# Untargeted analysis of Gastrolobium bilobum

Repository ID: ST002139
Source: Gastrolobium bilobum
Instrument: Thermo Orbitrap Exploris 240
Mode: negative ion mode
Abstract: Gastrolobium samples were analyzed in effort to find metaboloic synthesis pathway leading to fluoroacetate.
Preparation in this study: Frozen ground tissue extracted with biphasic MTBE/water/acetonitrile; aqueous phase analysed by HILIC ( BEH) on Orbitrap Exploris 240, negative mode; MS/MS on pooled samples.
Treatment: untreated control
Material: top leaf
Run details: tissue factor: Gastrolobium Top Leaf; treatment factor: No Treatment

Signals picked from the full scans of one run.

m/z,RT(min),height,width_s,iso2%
219.9189,0.49,1.1e5,5,-
212.9109,0.49,9.6e4,6,-
267.9098,0.49,8.2e4,1,-
394.1719,0.49,3.9e5,2,-
311.8571,0.49,2.4e5,7,-
416.8199,0.49,1.1e5,2,-
351.8605,0.49,9.7e4,1,-
247.9175,0.49,3.3e5,7,-
377.1819,0.49,1.2e5,2,-
251.8896,0.49,1.2e5,6,-
50.0224,0.49,1.0e5,2,-
352.9922,0.49,8.6e4,2,-
283.9888,0.49,5.6e4,2,-
164.9380,0.50,1.3e5,6,-
216.8835,0.50,8.0e4,3,-
402.8383,0.50,7.5e4,1,-
309.8601,0.50,5.9e5,7,-
134.8946,0.50,4.2e5,6,-
62.9926,0.50,1.6e5,6,-
432.1879,0.50,1.2e5,2,-
146.9696,0.50,9.0e4,2,-
239.8959,0.50,9.0e4,2,-
362.0729,0.50,7.4e4,1,-
467.9744,0.50,1.5e5,1,-
220.9269,0.50,1.2e5,4,-
350.0518,0.50,7.8e4,2,-
405.0372,0.51,1.7e5,1,-
103.9209,0.51,1.2e5,1,-
319.8889,0.51,1.1e5,3,-
347.0813,0.51,7.9e4,1,-
363.1199,0.51,7.6e4,1,-
348.8691,0.51,6.0e4,1,-
288.9113,0.51,2.5e5,7,-
390.1043,0.51,1.9e5,1,-
243.8831,0.51,1.4e5,1,-
148.9702,0.51,1.0e5,2,-
246.8645,0.51,6.9e4,1,-
201.0769,0.51,5.8e4,2,-
231.9432,0.51,5.7e5,7,-
504.1723,0.51,2.3e5,1,-
136.8917,0.51,1.6e5,6,-
368.9664,0.51,1.3e5,3,-
426.1155,0.51,1.0e5,2,-
163.9289,0.51,9.6e4,2,-
249.8488,0.51,4.5e5,1,-
221.8746,0.51,4.4e5,7,-
376.0886,0.51,2.7e5,1,-
251.8458,0.51,2.5e5,2,-
294.0764,0.51,1.7e5,3,-
420.1512,0.51,1.2e5,4,-
316.9093,0.51,7.8e4,6,-
98.9392,0.51,6.5e4,5,-
263.0158,0.52,4.7e5,12,-
346.0781,0.52,3.8e5,2,-
223.8723,0.52,3.4e5,5,-
448.1097,0.52,2.7e5,2,-
434.2027,0.52,2.6e5,2,-
168.0414,0.52,1.2e5,3,-
228.9045,0.52,7.2e4,1,-
232.8587,0.52,6.8e4,1,-
284.8380,0.52,1.4e5,2,-
231.0372,0.52,1.4e5,3,-
329.0879,0.52,1.1e5,2,-
400.1183,0.52,8.0e4,2,-
226.8241,0.52,7.0e4,1,-
352.0675,0.52,5.4e5,4,-
282.8411,0.52,2.0e5,1,-
168.8871,0.52,1.6e5,3,-
266.0452,0.52,1.1e5,2,-
188.8947,0.52,7.0e4,3,-
222.8298,0.52,2.4e5,1,-
224.8270,0.52,2.2e5,1,-
116.0353,0.52,1.4e5,3,-
292.8962,0.52,1.1e5,8,-
435.2063,0.52,8.1e4,2,-
383.8476,0.52,7.1e4,1,-
213.8836,0.53,2.3e5,3,-
261.8925,0.53,1.8e5,2,-
297.8692,0.53,1.7e5,2,-
197.8079,0.53,1.5e5,2,-
225.9781,0.53,6.8e4,4,-
170.8842,0.53,5.6e4,4,-
186.8976,0.53,2.1e5,3,-
299.8662,0.53,1.5e5,2,-
195.8110,0.53,1.3e5,1,-
417.2132,0.53,1.1e5,2,-
353.0709,0.53,9.7e4,4,-
153.8686,0.53,6.7e4,3,-
255.8222,0.53,5.1e5,2,-
257.8192,0.53,4.7e5,2,-
212.8847,0.53,2.8e5,4,-
203.0497,0.53,2.7e5,2,-
366.8572,0.53,8.9e4,3,-
168.0666,0.53,7.5e4,2,-
259.8161,0.53,1.8e5,2,-
335.0773,0.53,1.8e5,2,-
215.8807,0.53,1.4e5,4,-
385.1142,0.53,8.3e4,2,-
157.0506,0.53,7.4e4,2,-
316.7392,0.53,6.7e4,6,-
